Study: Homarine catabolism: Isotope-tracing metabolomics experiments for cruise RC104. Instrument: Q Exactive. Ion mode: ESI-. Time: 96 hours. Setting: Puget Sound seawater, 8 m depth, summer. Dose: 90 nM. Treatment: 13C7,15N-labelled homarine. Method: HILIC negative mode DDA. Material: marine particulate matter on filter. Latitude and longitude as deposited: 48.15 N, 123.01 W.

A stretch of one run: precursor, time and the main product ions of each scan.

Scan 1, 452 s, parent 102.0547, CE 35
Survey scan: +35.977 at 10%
# over 60%
73.0282 / 102.0548
# 5 to 25%
61.9871 / 75.9935
# up to 5%
61.0830 / 85.0283

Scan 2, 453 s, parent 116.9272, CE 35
# over 60%
116.9273
# 5 to 25%
99.9245
# up to 5%
71.0490 / 73.0282 / 90.0084

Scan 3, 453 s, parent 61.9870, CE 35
# over 60%
61.9871
# 5 to 25%
61.9951

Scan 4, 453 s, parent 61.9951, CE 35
# over 60%
61.9871
# 5 to 25%
61.9951

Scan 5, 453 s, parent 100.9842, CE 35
# over 60%
74.9926
# 25 to 60%
56.9945 / 57.0333
# 5 to 25%
58.0285 / 60.9918 / 69.0014

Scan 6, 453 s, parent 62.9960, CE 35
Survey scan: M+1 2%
# over 60%
62.9961
# up to 5%
60.9918

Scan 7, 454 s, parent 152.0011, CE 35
# over 60%
152.0012
# 5 to 25%
79.9561 / 80.9639 / 106.9796
# up to 5%
88.0391

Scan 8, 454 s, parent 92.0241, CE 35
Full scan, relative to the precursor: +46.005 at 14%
# over 60%
65.0133 / 92.0241
# 5 to 25%
50.0024
# up to 5%
75.9891

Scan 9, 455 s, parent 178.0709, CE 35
# over 60%
61.9871
# 25 to 60%
60.9918 / 80.9154
# 5 to 25%
72.0682 / 75.8927 / 78.9176 / 137.9395

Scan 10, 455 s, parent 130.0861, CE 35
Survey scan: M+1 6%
# over 60%
130.0862
# 5 to 25%
65.0132
# up to 5%
72.9271 / 72.9488 / 72.9741 / 84.0805 / 88.0181 / 89.0132 / 97.9414 / 103.0289 / 115.9212

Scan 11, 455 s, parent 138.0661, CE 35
# over 60%
108.0203
# 25 to 60%
138.0663
# 5 to 25%
66.0087 / 119.9930

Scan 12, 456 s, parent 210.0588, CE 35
# over 60%
141.0005 / 156.0115 / 210.0588
# 5 to 25%
63.9612 / 64.9690 / 92.0493 / 124.9902
# up to 5%
61.9871 / 146.0965 / 183.0667

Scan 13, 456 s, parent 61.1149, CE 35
# over 60%
60.9918

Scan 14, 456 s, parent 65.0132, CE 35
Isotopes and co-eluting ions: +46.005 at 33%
# over 60%
65.0133
# up to 5%
62.9629

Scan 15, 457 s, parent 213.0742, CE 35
# over 60%
213.0779
# 5 to 25%
63.9612 / 64.9690 / 147.0998 / 149.1154
# up to 5%
65.9684 / 92.0493 / 93.0526 / 136.0427 / 137.0461 / 141.0005 / 142.0040 / 146.0968 / 148.1122 / 156.0114 / 157.0150

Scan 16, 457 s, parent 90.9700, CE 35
# over 60%
90.9701
# 5 to 25%
50.0024 / 74.9895
# up to 5%
59.9660 / 64.0180 / 65.0132 / 72.8843 / 72.8888 / 75.9610

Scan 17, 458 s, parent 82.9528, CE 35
# over 60%
82.9529
# 5 to 25%
66.9580

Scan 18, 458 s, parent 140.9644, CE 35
# over 60%
74.9925
# 5 to 25%
63.9612 / 96.9588

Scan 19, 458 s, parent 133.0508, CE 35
# over 60%
93.0001
# 25 to 60%
65.0132 / 74.9925 / 133.0508
# 5 to 25%
67.0290 / 74.9895 / 91.0288 / 92.0321 / 106.0399

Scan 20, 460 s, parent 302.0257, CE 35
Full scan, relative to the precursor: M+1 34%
# over 60%
61.9872 / 140.9090 / 170.9332 / 302.0265

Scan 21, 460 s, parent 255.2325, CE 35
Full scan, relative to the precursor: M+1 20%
# over 60%
255.2328

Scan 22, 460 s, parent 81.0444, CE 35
# over 60%
81.0445
# 5 to 25%
64.0180 / 65.0133

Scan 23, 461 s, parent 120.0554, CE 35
# over 60%
120.0555
# 5 to 25%
61.9871
# up to 5%
65.0132 / 79.0289 / 79.9560 / 113.8966

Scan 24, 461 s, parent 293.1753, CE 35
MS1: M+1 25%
# over 60%
221.1543 / 236.1051
# 25 to 60%
220.1465
# 5 to 25%
71.0126 / 192.1151 / 293.1779
# up to 5%
79.9562

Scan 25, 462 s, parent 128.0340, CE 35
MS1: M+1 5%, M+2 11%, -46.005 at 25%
# over 60%
128.0341
# up to 5%
79.9562 / 82.0285 / 94.0400 / 114.9129

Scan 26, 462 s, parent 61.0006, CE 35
# over 60%
60.9918

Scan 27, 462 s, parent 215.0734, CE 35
# over 60%
215.0735
# 5 to 25%
65.9570 / 66.9648 / 143.9997 / 144.0080 / 147.0998 / 149.1154
# up to 5%
92.0492 / 93.0526 / 132.9833 / 138.0384 / 139.0422 / 142.9964 / 148.9609 / 158.0074 / 159.0106 / 171.0191

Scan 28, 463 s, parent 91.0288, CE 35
# over 60%
91.0289
# 5 to 25%
50.0024 / 59.9660 / 64.0180 / 74.9895 / 75.9609
# up to 5%
59.0126 / 65.0132

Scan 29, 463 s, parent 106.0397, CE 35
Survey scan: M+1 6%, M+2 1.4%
# over 60%
106.0398
# 5 to 25%
59.9953 / 64.0180 / 65.0133
# up to 5%
79.0288

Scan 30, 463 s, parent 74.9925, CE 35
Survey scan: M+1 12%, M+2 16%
# over 60%
74.9926
# up to 5%
59.9661

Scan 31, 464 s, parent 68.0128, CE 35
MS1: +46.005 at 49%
# over 60%
68.0129
# 25 to 60%
50.0024
# up to 5%
65.9973

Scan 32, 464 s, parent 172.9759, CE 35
# over 60%
154.9464
# 25 to 60%
132.9832 / 172.9759
# 5 to 25%
74.9925 / 90.9701 / 91.0289 / 132.0556
# up to 5%
146.0350

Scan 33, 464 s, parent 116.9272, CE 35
# over 60%
116.9273
# 5 to 25%
99.9245
# up to 5%
71.0490 / 73.0282 / 90.0085

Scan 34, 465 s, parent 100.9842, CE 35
# over 60%
74.9925
# 25 to 60%
56.9945
# 5 to 25%
57.0333 / 58.0286 / 59.0649 / 60.9920 / 78.9344 / 79.0876

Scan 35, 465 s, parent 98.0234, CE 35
# over 60%
98.0235
# up to 5%
50.0351 / 70.0286 / 70.9354 / 72.0194 / 81.9519

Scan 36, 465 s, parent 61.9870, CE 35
# over 60%
61.9871
# 5 to 25%
61.9951

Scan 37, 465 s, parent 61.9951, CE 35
# over 60%
61.9871
# 5 to 25%
61.9951

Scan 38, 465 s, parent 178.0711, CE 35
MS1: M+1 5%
# over 60%
60.9919 / 61.9871
# 25 to 60%
80.9156
# 5 to 25%
72.9174 / 76.0623 / 78.9177 / 82.0396 / 100.0502 / 113.1432 / 136.0391 / 136.9876

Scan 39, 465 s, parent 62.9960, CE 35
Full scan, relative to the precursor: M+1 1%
# over 60%
62.9961
# up to 5%
60.9919

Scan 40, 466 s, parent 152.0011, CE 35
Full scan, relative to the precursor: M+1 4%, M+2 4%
# over 60%
152.0013
# 5 to 25%
79.9561 / 80.9639 / 106.9796
# up to 5%
88.0391

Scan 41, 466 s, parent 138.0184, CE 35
# over 60%
138.0185
# 25 to 60%
108.0205
# 5 to 25%
109.0045

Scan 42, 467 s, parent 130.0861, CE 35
# over 60%
130.0862
# 5 to 25%
65.0133 / 89.0133
# up to 5%
53.0147 / 78.9189 / 79.0104 / 88.0182 / 93.9169 / 115.0200

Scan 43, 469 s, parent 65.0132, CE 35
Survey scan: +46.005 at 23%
# over 60%
65.0133
# up to 5%
62.9629

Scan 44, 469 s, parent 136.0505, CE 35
# over 60%
65.0133 / 77.9643 / 136.0502
# 25 to 60%
63.9612 / 67.0289 / 94.0398 / 96.0317

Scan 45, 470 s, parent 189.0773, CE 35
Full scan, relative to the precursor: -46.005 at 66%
# over 60%
116.0705 / 147.0668 / 148.9610 / 189.0769
# 25 to 60%
56.9946 / 61.9871 / 74.9925 / 102.0548 / 103.0580 / 106.0398 / 120.0550 / 121.0517 / 127.0754 / 132.9830 / 148.0504 / 159.0919 / 171.0655
# 5 to 25%
68.0732 / 145.0610 / 158.9575 / 168.1048

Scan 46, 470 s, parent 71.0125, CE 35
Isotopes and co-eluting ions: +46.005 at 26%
# over 60%
71.0126
# 5 to 25%
69.0902
# up to 5%
54.5289 / 56.6296 / 57.9831 / 64.0652

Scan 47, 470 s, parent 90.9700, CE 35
# over 60%
90.9701
# 5 to 25%
50.0024 / 64.0181 / 74.9895
# up to 5%
54.9304 / 59.0126 / 59.9660 / 64.0057 / 65.0133 / 75.9609 / 79.0868 / 86.0030

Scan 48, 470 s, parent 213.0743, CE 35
# over 60%
213.0779
# 5 to 25%
63.9612 / 64.9690 / 147.0998 / 149.1155
# up to 5%
65.9685 / 92.0493 / 93.0527 / 136.0427 / 137.0462 / 141.0005 / 142.0041 / 148.1123 / 156.0115 / 157.0152

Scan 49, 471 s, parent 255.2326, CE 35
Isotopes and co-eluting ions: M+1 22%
# over 60%
255.2326

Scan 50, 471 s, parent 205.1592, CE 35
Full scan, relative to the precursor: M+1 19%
# over 60%
205.1592
# 5 to 25%
164.9704
# up to 5%
119.0491 / 125.8993 / 152.9706 / 161.0603 / 162.9552 / 166.0535 / 189.1283 / 192.9633 / 198.9448

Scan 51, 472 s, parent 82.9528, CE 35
# over 60%
82.9529
# 5 to 25%
66.9580
# up to 5%
65.0133
